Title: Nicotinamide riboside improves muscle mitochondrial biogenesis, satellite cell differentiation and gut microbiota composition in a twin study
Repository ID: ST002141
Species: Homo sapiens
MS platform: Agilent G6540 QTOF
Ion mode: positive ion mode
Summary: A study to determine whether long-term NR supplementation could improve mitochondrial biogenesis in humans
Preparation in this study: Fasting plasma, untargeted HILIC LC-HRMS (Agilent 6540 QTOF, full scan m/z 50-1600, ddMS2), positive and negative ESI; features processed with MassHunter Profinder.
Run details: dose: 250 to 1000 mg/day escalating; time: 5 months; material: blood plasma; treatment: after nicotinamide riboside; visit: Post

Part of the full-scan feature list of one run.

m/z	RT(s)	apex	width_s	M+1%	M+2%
1086.538	34	8.2e2	7	-	-
316.319	34	8.1e2	5	-	-
955.985	34	5.6e2	3	-	-
143.117	35	1.3e3	7	-	-
288.231	35	1.2e3	4	-	-
1288.647	35	1.1e3	3	60	-
356.192	35	9.9e2	2	-	-
737.359	35	9.8e2	3	-	-
372.346	35	7.6e2	2	-	-
1418.711	35	6.0e2	3	-	-
97.064	35	2.1e3	3	-	-
532.295	35	1.8e3	2	-	-
480.211	35	1.5e3	3	-	-
1114.554	35	1.1e3	5	-	-
648.238	35	1.0e3	5	-	-
1116.576	35	9.9e2	2	-	-
529.210	35	7.7e2	3	-	-
322.285	35	6.7e2	6	-	-
862.933	35	6.2e2	6	-	-
1058.533	35	5.9e2	5	-	-
331.129	36	2.4e3	3	-	-
503.316	36	1.5e3	2	-	-
972.479	36	1.1e3	5	-	-
451.426	36	1.1e3	4	-	-
868.426	36	8.7e2	5	-	-
1102.544	36	8.2e2	3	-	-
934.473	36	7.5e2	6	77	-
337.143	36	7.2e2	6	-	-
137.115	36	7.2e2	7	-	-
992.497	36	5.7e2	6	105	-
927.967	36	5.6e2	4	152	-
985.492	36	5.1e2	6	-	-
581.241	37	1.9e3	4	-	-
1167.521	37	1.8e3	3	-	-
999.500	37	1.0e3	6	101	-
155.118	37	1.0e3	2	-	-
1232.611	37	6.9e2	4	-	-
176.144	37	6.5e2	5	-	-
1085.539	37	5.8e2	4	-	-
285.124	37	2.3e3	2	-	-
